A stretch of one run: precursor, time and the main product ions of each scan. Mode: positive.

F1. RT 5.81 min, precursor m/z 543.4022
119.0866 = 9
195.1971 = 11
224.2133 = 8
256.2714 = 8
260.1224 = 8
273.0398 = 9
311.2922 = 14
394.1282 = 9
471.4142 = 11
487.4062 = 8
501.3595 = 7
519.5184 = 11
525.4108 = 12
540.3431 = 8
540.5384 = 39
541.2360 = 7
541.3911 = 7
543.3992 = 100

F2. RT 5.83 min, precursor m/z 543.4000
176.1324 = 8
212.0800 = 7
239.1341 = 9
256.2478 = 9
259.1894 = 13
261.1489 = 7
284.2968 = 9
311.2888 = 9
369.3146 = 7
423.7752 = 9
443.4301 = 7
480.8406 = 7
506.3557 = 10
540.2859 = 8
540.5413 = 22
541.3193 = 7
541.5414 = 29
543.4051 = 100

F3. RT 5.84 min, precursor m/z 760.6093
184.0747 = 100
185.0777 = 8

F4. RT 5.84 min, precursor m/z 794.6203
184.0751 = 100
185.0770 = 6
782.5726 = 4
790.6116 = 6
792.5853 = 4
794.6092 = 31

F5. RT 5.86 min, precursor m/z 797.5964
184.0743 = 100
749.5165 = 5
782.5692 = 5
786.6027 = 5
794.6025 = 21
795.6131 = 11

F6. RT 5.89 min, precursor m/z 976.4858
146.9835 = 7
405.9018 = 6
588.5567 = 6
625.5134 = 25
627.5267 = 6
649.5083 = 7
749.5094 = 29
782.5625 = 8
805.5843 = 8
808.5834 = 100
809.5872 = 57
810.5691 = 12
810.6038 = 26
811.5931 = 31
816.0475 = 7
833.6743 = 6
834.6107 = 14
958.5771 = 6

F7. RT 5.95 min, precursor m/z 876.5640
146.9829 = 9
184.0735 = 42
277.9729 = 9
322.0182 = 8
395.2390 = 8
506.3710 = 9
507.3611 = 9
603.5119 = 8
626.5275 = 15
721.3576 = 8
749.5103 = 25
757.5309 = 10
808.4919 = 16
808.5784 = 100
809.5812 = 41
810.5977 = 23
860.4622 = 8
873.6479 = 9

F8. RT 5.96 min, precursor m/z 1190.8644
184.0733 = 32
186.0821 = 8
603.5378 = 15
604.5591 = 9
625.5005 = 16
749.5070 = 19
750.5442 = 14
782.5695 = 25
783.5652 = 21
786.5962 = 74
787.6097 = 29
788.6368 = 9
808.5833 = 100
809.5627 = 16
809.6194 = 22
810.5864 = 23
811.5822 = 13
937.9915 = 9

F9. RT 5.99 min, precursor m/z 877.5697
163.1466 = 8
184.0743 = 31
293.9828 = 9
303.9912 = 12
305.9831 = 22
503.3319 = 8
506.3724 = 11
603.5389 = 20
625.5305 = 22
647.3996 = 8
722.8401 = 8
749.5110 = 32
750.5030 = 15
808.5772 = 100
809.5892 = 62
810.5925 = 29
811.5797 = 9
874.6539 = 12

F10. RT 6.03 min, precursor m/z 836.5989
125.0006 = 5
146.9835 = 5
184.0737 = 100
185.0815 = 9
651.5319 = 13
652.5249 = 5
776.5223 = 6
832.5778 = 9
833.5856 = 10
834.5910 = 27

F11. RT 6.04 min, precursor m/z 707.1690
184.0744 = 16
207.0328 = 6
224.0735 = 5
299.0846 = 4
335.2243 = 5
357.0718 = 5
371.1022 = 12
372.0984 = 10
373.1020 = 14
429.0930 = 6
432.0923 = 6
447.1229 = 8
607.3875 = 4
666.3287 = 4
703.4644 = 8
704.5857 = 9
705.5082 = 7
707.1672 = 100

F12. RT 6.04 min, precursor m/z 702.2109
223.0661 = 28
281.0494 = 20
285.0133 = 26
297.0807 = 51
299.0661 = 26
355.0684 = 100
356.0639 = 21
357.0641 = 26
358.0621 = 19
359.0291 = 33
371.1029 = 78
372.1031 = 26
373.0848 = 24
373.1093 = 24
429.0944 = 48
445.1256 = 31
446.1196 = 26
447.1152 = 24

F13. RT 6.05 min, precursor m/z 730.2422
147.1194 = 6
184.0759 = 100
185.0777 = 8
198.1396 = 7
235.1721 = 7
302.6905 = 7
339.2919 = 10
397.1754 = 7
465.2205 = 6
519.2770 = 6
545.3066 = 7
554.6406 = 6
579.2776 = 6
590.5584 = 10
687.4397 = 12
688.0237 = 8
727.4642 = 6
730.2418 = 11

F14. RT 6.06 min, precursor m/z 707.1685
90.9820 = 7
140.0438 = 7
168.0615 = 8
209.0284 = 6
223.0619 = 8
267.9989 = 8
355.0714 = 9
357.0646 = 8
359.0287 = 10
360.0307 = 7
361.0281 = 9
371.1038 = 9
373.1023 = 14
430.0850 = 9
495.2749 = 9
663.4504 = 12
697.3945 = 6
707.1714 = 100

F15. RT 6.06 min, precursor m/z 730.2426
103.0757 = 5
124.9992 = 9
179.1782 = 4
184.0742 = 100
196.9900 = 6
247.1681 = 8
339.2928 = 12
369.3528 = 5
595.2433 = 4
685.4319 = 8
727.3869 = 4
727.5850 = 4
728.3043 = 4

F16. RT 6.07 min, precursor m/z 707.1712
147.0696 = 11
149.0942 = 9
184.0760 = 13
313.2898 = 14
335.2411 = 9
339.1898 = 9
355.0705 = 9
356.0745 = 8
358.0757 = 9
359.0353 = 11
371.1154 = 12
383.1421 = 8
432.0844 = 10
445.1134 = 9
448.1289 = 10
607.3862 = 21
681.9998 = 8
707.1640 = 100

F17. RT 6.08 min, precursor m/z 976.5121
146.9783 = 6
184.0750 = 9
201.8459 = 6
331.1901 = 6
561.5330 = 6
625.5245 = 8
626.5128 = 7
627.5166 = 8
649.5159 = 6
723.6647 = 6
749.5010 = 9
749.5397 = 11
750.5079 = 8
808.5776 = 100
809.5828 = 47
810.5892 = 11
850.5559 = 6
976.5015 = 11

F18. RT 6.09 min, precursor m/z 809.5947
146.9823 = 23
184.0748 = 100
185.0771 = 4
603.5332 = 13
625.5175 = 28
626.5226 = 12
749.5109 = 24
750.5114 = 11
809.5848 = 54

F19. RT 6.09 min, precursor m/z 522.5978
80.9453 = 11
120.0871 = 10
133.9768 = 7
139.1457 = 7
180.0741 = 13
210.1439 = 8
219.2092 = 8
240.8950 = 10
270.3202 = 5
274.0317 = 7
297.3447 = 10
323.1852 = 6
484.1113 = 6
505.4293 = 11
519.2814 = 10
520.2607 = 13
522.5952 = 100

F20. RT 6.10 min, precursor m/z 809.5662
146.9829 = 22
184.0748 = 100
185.0778 = 6
603.5345 = 11
604.5383 = 6
625.5156 = 25
626.5195 = 12
627.5264 = 5
749.5090 = 31
750.5140 = 15
751.5209 = 5

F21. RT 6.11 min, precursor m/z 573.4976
149.1385 = 6
156.9846 = 6
173.1194 = 6
207.1412 = 6
211.0975 = 6
247.1723 = 7
311.3022 = 8
407.2031 = 6
435.3312 = 6
439.2893 = 7
502.3293 = 12
532.2708 = 5
557.4794 = 6
570.4680 = 6
570.5881 = 10
571.3682 = 5
571.3934 = 6
573.5003 = 100

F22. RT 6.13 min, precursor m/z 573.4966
81.0329 = 8
85.0406 = 5
95.0854 = 6
149.1309 = 6
153.0621 = 6
159.1206 = 6
175.1189 = 6
239.0504 = 5
268.1270 = 7
383.3200 = 6
438.2629 = 5
445.1436 = 5
506.3495 = 5
548.9950 = 6
551.9697 = 7
559.4613 = 12
565.1857 = 5
573.4978 = 100

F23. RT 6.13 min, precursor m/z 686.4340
157.1009 = 21
181.0829 = 21
190.9000 = 18
317.2111 = 34
329.2087 = 19
354.2058 = 21
419.3895 = 24
420.1839 = 19
423.3846 = 16
428.9892 = 26
588.4788 = 22
613.4750 = 20
646.1890 = 19
660.6396 = 20
662.0439 = 19
682.3519 = 18
683.4379 = 23
686.4400 = 100

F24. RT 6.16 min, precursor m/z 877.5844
184.0732 = 53
185.0775 = 24
275.9649 = 12
305.9808 = 17
502.3345 = 18
506.3642 = 11
603.5403 = 11
606.1483 = 13
625.5084 = 13
629.5286 = 11
647.4482 = 10
727.8565 = 15
749.5139 = 63
789.6382 = 14
808.5839 = 100
809.5881 = 59
810.6023 = 22
877.5856 = 13

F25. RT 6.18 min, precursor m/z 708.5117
233.1193 = 17
383.1319 = 14
384.1369 = 18
439.1930 = 23
440.2114 = 20
473.1603 = 15
495.2644 = 22
496.2639 = 22
551.3260 = 65
552.3610 = 20
607.3893 = 68
608.3917 = 49
609.4059 = 23
663.4512 = 100
664.4579 = 74
665.4549 = 24
705.6134 = 14
706.5808 = 14

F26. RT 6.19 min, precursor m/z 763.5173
184.0742 = 100
185.0783 = 5
760.5848 = 40
761.5867 = 26

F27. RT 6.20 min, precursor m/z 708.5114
125.0684 = 5
147.1228 = 5
374.7812 = 5
439.2029 = 22
495.2683 = 38
496.2769 = 5
528.9602 = 5
551.3219 = 43
552.3196 = 6
553.3430 = 6
607.3983 = 48
608.3890 = 17
609.4047 = 9
663.4499 = 100
664.4578 = 66
665.4719 = 9
706.4608 = 6
708.5107 = 68

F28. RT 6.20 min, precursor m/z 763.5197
184.0744 = 100
185.0756 = 6
760.5816 = 36
761.5829 = 21

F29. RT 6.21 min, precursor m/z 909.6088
97.0659 = 6
124.0889 = 28
206.1396 = 8
228.0160 = 5
247.1667 = 36
303.9886 = 11
305.9821 = 100
306.9792 = 14
309.8642 = 5
405.2322 = 5
559.5066 = 8
604.5486 = 6
685.4459 = 5
756.5852 = 8
782.5558 = 6
822.5588 = 8
866.2858 = 6
906.4990 = 8

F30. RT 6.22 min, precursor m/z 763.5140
101.0712 = 4
184.0746 = 100
185.0790 = 6
760.5849 = 37
761.5886 = 25

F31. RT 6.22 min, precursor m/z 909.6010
124.0878 = 31
165.1131 = 8
207.1453 = 5
244.2289 = 7
247.1694 = 53
248.1790 = 10
257.9589 = 7
303.9875 = 10
305.9829 = 100
306.9815 = 12
307.9762 = 8
460.1497 = 8
465.2433 = 6
604.7608 = 6
704.5640 = 7
783.5742 = 5
868.3348 = 6
906.5195 = 7

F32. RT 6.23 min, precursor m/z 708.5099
383.1438 = 20
439.2012 = 11
440.2108 = 5
495.2647 = 29
496.2717 = 13
551.3268 = 43
552.3260 = 13
553.3308 = 5
607.3889 = 65
608.4037 = 24
609.4058 = 5
663.4504 = 100
664.4564 = 49
665.4611 = 19
708.5161 = 34

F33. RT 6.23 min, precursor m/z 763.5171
101.0705 = 5
184.0744 = 100
185.0769 = 5
760.5860 = 35
761.5871 = 20

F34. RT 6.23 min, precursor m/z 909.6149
86.0992 = 6
124.0885 = 40
206.1392 = 5
209.2561 = 7
246.9060 = 6
247.1695 = 95
248.1734 = 15
249.1190 = 5
285.9955 = 6
289.9927 = 5
305.9812 = 100
306.9868 = 15
371.8152 = 5
391.1407 = 6
612.2446 = 6
679.0153 = 7
906.5315 = 8
907.7035 = 8

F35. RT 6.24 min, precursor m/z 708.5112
383.1418 = 5
384.1365 = 6
439.2035 = 8
495.2699 = 17
496.2739 = 13
551.3257 = 42
552.3347 = 10
607.3862 = 68
608.4050 = 12
609.3845 = 4
663.4547 = 100
664.4554 = 49
665.4601 = 9
708.5131 = 40

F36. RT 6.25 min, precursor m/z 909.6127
124.0883 = 36
194.9272 = 6
246.2436 = 7
247.1669 = 67
248.1169 = 6
248.1723 = 12
289.9871 = 9
303.9908 = 11
305.9807 = 100
306.9836 = 16
307.9791 = 9
349.0732 = 7
457.1423 = 5
465.2385 = 5
473.3054 = 6
603.5332 = 7
708.1544 = 6
906.5101 = 6

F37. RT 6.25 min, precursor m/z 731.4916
82.0788 = 11
184.0742 = 100
185.0731 = 9
226.9504 = 9
271.1553 = 7
315.2023 = 7
339.2831 = 11
340.3065 = 12
342.7700 = 7
370.3610 = 8
392.2937 = 18
465.6873 = 7
487.6944 = 7
608.3826 = 9
686.4399 = 51
687.4421 = 85
688.4461 = 24
727.4681 = 9

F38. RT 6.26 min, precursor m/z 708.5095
339.2009 = 5
383.1439 = 9
439.2037 = 16
440.2166 = 8
495.2642 = 31
496.2670 = 18
551.3278 = 32
552.3320 = 11
553.3352 = 6
607.3878 = 48
608.3956 = 22
663.4504 = 100
664.4572 = 60
665.4608 = 15
708.5142 = 39

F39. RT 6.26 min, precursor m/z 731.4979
184.0461 = 7
184.0749 = 83
185.0818 = 8
215.1774 = 8
309.1305 = 10
339.2840 = 11
392.2966 = 21
440.8864 = 8
645.4901 = 8
686.3878 = 8
686.4394 = 53
687.4370 = 100
688.4536 = 26
689.4369 = 13
704.5323 = 8
713.5862 = 8
728.4654 = 11
729.4251 = 12

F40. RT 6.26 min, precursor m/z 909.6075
124.0878 = 35
125.0935 = 11
247.1688 = 100
248.1660 = 14
305.9806 = 88
306.9913 = 17
308.9806 = 12
425.0700 = 9
465.4143 = 11
603.5317 = 11
604.5480 = 15
609.2074 = 9
646.2534 = 9
777.7591 = 9
782.5907 = 11
783.5640 = 10
907.5105 = 12
909.6172 = 12

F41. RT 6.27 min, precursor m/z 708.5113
383.1425 = 4
439.2052 = 10
440.2043 = 6
495.2653 = 26
496.2620 = 10
551.3252 = 30
552.3309 = 12
607.3874 = 35
608.3889 = 17
609.3942 = 5
663.4519 = 100
664.4573 = 46
665.4573 = 20
708.5076 = 47

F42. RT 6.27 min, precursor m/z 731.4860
184.0168 = 7
184.0752 = 58
187.1743 = 6
231.2224 = 7
285.8122 = 7
339.2961 = 24
340.3093 = 6
392.2974 = 13
419.1711 = 7
569.4412 = 6
575.4522 = 6
663.4830 = 9
676.2301 = 8
686.4334 = 55
687.4423 = 100
688.4415 = 12
729.0199 = 7
729.3038 = 7

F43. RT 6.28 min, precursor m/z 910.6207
124.0879 = 32
148.0947 = 7
158.9901 = 6
184.0761 = 6
186.8900 = 6
246.2444 = 7
247.1101 = 7
247.1682 = 100
248.1678 = 25
303.9862 = 8
305.9807 = 83
306.9789 = 11
444.8547 = 7
782.5634 = 13
808.5966 = 7
907.4826 = 10
908.5011 = 98
908.7572 = 7

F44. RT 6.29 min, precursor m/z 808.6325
86.0958 = 7
146.9841 = 28
184.0745 = 100
603.5350 = 19
604.5330 = 9
625.5173 = 41
626.5167 = 16
749.5098 = 42
750.5123 = 18
751.5105 = 5

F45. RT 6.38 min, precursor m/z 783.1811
184.0746 = 100

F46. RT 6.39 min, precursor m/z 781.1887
184.0745 = 100
781.1898 = 12

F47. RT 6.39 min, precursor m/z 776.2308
184.0742 = 100
223.0663 = 29
225.0709 = 16
281.0519 = 45
299.0619 = 36
355.0745 = 48
357.0662 = 38
359.0224 = 21
371.1044 = 76
372.0975 = 38
373.0890 = 16
429.0929 = 31
430.0916 = 20
431.0891 = 18
445.1242 = 27
446.1313 = 14
448.1128 = 18
774.5931 = 24

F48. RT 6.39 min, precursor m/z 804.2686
146.9827 = 63
153.1414 = 6
184.0757 = 20
447.3516 = 8
465.2355 = 8
495.1866 = 7
505.3510 = 7
506.3646 = 8
603.5371 = 32
625.5115 = 100
626.5200 = 28
748.1958 = 7
749.5076 = 91
750.5122 = 29
782.6380 = 6
800.5868 = 6
801.5367 = 7
804.2787 = 8

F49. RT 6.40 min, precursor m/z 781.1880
184.0746 = 100
781.1851 = 18

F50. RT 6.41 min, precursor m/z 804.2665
86.0956 = 15
146.9831 = 48
184.0758 = 35
185.0739 = 5
329.9044 = 7
458.7594 = 5
465.2340 = 8
470.2577 = 5
491.1165 = 6
506.3472 = 5
603.5439 = 14
604.5421 = 21
625.5236 = 58
626.5197 = 19
653.7777 = 6
749.5063 = 100
750.5182 = 15
800.6653 = 7

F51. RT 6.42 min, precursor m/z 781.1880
184.0744 = 100
781.1883 = 6

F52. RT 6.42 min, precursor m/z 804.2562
86.1026 = 6
146.9823 = 11
184.0775 = 11
185.0750 = 6
206.0580 = 7
331.1688 = 6
393.1317 = 6
603.5340 = 44
604.5425 = 13
625.5190 = 79
626.5232 = 44
627.5145 = 9
673.9388 = 6
747.5065 = 13
749.4346 = 8
749.5125 = 100
750.5002 = 24
800.5653 = 9

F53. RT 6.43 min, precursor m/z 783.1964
184.0747 = 100

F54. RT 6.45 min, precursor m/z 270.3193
82.9459 = 5
97.0603 = 8
186.2236 = 5
187.2262 = 8
190.8987 = 7
202.1311 = 8
270.3186 = 100

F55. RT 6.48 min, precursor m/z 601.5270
161.1291 = 12
162.0545 = 9
176.9826 = 13
196.8640 = 11
224.0952 = 14
258.9374 = 9
264.8356 = 10
300.1302 = 10
300.9018 = 9
305.1683 = 11
325.1237 = 9
425.1940 = 9
507.3635 = 9
558.5105 = 13
559.4122 = 12
598.9825 = 12
599.4642 = 9
601.5319 = 100

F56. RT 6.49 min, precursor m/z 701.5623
101.0712 = 36
161.0261 = 38
184.0732 = 43
200.9481 = 34
265.1346 = 31
294.9271 = 48
309.0241 = 31
333.2055 = 100
339.2003 = 35
353.9097 = 32
366.8056 = 33
388.8129 = 33
401.7238 = 36
451.0147 = 41
519.0974 = 45
640.2657 = 36
698.5079 = 39
699.5064 = 40

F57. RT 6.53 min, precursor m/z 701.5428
80.9457 = 12
86.0971 = 12
132.9873 = 10
184.0769 = 11
259.2397 = 12
318.2108 = 10
333.2014 = 33
334.2057 = 19
335.2068 = 12
355.0678 = 10
357.1517 = 10
359.2119 = 10
371.1071 = 11
372.0995 = 11
464.9139 = 10
474.7316 = 15
699.5092 = 10
701.5454 = 100

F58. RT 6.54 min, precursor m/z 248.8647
80.9472 = 7
124.0879 = 100
125.0895 = 38
131.9399 = 5
187.9851 = 8
189.0939 = 7
190.0562 = 9
206.1446 = 9
207.1517 = 7
247.1743 = 14

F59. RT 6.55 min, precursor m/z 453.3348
80.9477 = 8
90.9777 = 7
130.1624 = 8
146.9401 = 8
158.9651 = 10
166.1248 = 10
187.0394 = 43
218.9196 = 6
243.8839 = 5
256.9158 = 5
268.3038 = 8
269.1737 = 5
365.1586 = 8
424.8198 = 5
450.3531 = 8
451.2232 = 7
451.3951 = 8
453.3334 = 100

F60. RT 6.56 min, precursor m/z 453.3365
158.9657 = 13
166.1253 = 10
187.0377 = 100
188.0399 = 6
205.0510 = 22
273.9647 = 5
282.8156 = 7
300.8004 = 8
334.0612 = 8
358.2239 = 6
361.7963 = 8
381.3319 = 6
391.7935 = 5
413.2422 = 5
436.4095 = 7
450.7382 = 12
453.3395 = 63

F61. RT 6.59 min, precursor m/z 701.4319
119.0809 = 14
191.9060 = 13
203.1424 = 15
223.0717 = 26
281.9069 = 14
298.8749 = 22
331.1876 = 13
333.2005 = 30
387.2251 = 15
390.4356 = 14
397.1028 = 16
404.7371 = 13
413.1061 = 14
463.8495 = 16
502.2992 = 17
532.8358 = 19
660.7684 = 14
701.4318 = 100

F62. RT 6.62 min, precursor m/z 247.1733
124.0876 = 100
125.0906 = 11
148.0878 = 8
182.9803 = 5
189.1136 = 10
247.1713 = 13

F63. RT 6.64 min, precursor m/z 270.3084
75.0598 = 48
187.2260 = 37
227.0856 = 62
254.2573 = 100

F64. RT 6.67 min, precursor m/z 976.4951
146.9780 = 5
156.9988 = 4
342.8469 = 4
446.7955 = 5
455.9454 = 5
488.7881 = 7
554.3575 = 5
603.5374 = 5
615.6061 = 5
639.1279 = 5
749.5158 = 11
808.5851 = 100
809.6041 = 33
810.5881 = 14
812.6206 = 6
842.5209 = 5
891.5921 = 6
895.9272 = 4

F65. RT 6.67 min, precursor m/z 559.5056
162.0491 = 82
226.9356 = 73
227.2018 = 73
256.8193 = 59
272.9665 = 100
284.2693 = 64
297.0379 = 61
324.8469 = 57
326.9726 = 82
342.7759 = 59
352.8074 = 55
369.3453 = 64
391.0497 = 48
502.5148 = 75
518.9863 = 66
521.1107 = 93
523.3220 = 70
557.4431 = 50

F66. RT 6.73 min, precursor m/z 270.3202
154.0247 = 5
187.2260 = 7
254.2538 = 8
270.3175 = 100

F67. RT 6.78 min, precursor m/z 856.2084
147.0629 = 12
239.0957 = 20
297.0760 = 15
299.0646 = 13
355.0599 = 11
356.0708 = 28
357.0638 = 17
369.3686 = 14
372.1042 = 21
429.0943 = 10
431.0848 = 25
466.8250 = 11
505.1045 = 11
601.5115 = 9
687.3524 = 12
688.9197 = 12
835.5758 = 12
856.2062 = 100

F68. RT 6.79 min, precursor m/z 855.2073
184.0750 = 13
206.8937 = 14
297.0803 = 13
352.8171 = 18
355.0703 = 19
356.0755 = 49
357.0684 = 35
371.1036 = 15
372.1008 = 31
373.1023 = 25
415.0324 = 13
430.0874 = 16
445.1280 = 16
446.1156 = 13
448.1130 = 14
852.2465 = 11
853.6439 = 12
855.2096 = 100

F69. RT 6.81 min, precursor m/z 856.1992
226.0460 = 23
266.0714 = 25
285.0161 = 32
301.0525 = 22
357.0632 = 48
371.1039 = 28
372.1183 = 23
440.7603 = 23
446.1434 = 24
505.1110 = 28
563.4120 = 23
735.5633 = 32
746.8553 = 33
787.6126 = 24
799.5553 = 23
822.7684 = 23
851.2538 = 26
856.2038 = 100

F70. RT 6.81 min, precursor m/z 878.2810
80.9426 = 10
218.2198 = 13
275.9774 = 12
279.9690 = 15
305.9822 = 18
306.9764 = 12
379.0269 = 11
506.3589 = 17
625.5144 = 21
626.5276 = 19
651.0248 = 14
685.5552 = 11
749.5210 = 17
808.5803 = 100
809.5801 = 41
810.5862 = 19
842.5359 = 11
876.5769 = 51

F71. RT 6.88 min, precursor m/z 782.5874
184.0743 = 100

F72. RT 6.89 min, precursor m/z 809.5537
86.0972 = 10
146.9826 = 47
184.0748 = 100
185.0751 = 6
216.9175 = 5
300.8873 = 7
465.2270 = 7
480.8467 = 5
539.0698 = 5
603.5347 = 30
604.5368 = 14
605.5439 = 7
625.5162 = 82
626.5234 = 35
627.5332 = 16
749.3661 = 5
749.5044 = 90
750.5059 = 34

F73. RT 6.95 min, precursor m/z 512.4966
80.9447 = 17
82.9450 = 24
90.9806 = 14
140.8997 = 16
142.9392 = 12
158.9667 = 19
174.9427 = 15
175.9590 = 15
176.0411 = 14
216.9241 = 100
218.9242 = 15
284.2674 = 13
343.7786 = 18
376.8881 = 13
399.1867 = 14
509.2512 = 17
509.2975 = 29
510.2687 = 15

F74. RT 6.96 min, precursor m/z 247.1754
124.0879 = 100
125.0901 = 11
148.0893 = 14
247.1725 = 8

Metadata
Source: Homo sapiens
Mass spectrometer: maXis
Preparation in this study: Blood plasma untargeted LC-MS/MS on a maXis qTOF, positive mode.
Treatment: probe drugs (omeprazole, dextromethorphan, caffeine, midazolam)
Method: LC-MS/MS positive mode maXis
Material: blood plasma
Clinical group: before antibiotics
Time: 000 min after dosing
Project: INN - Drug Metabolism Blood
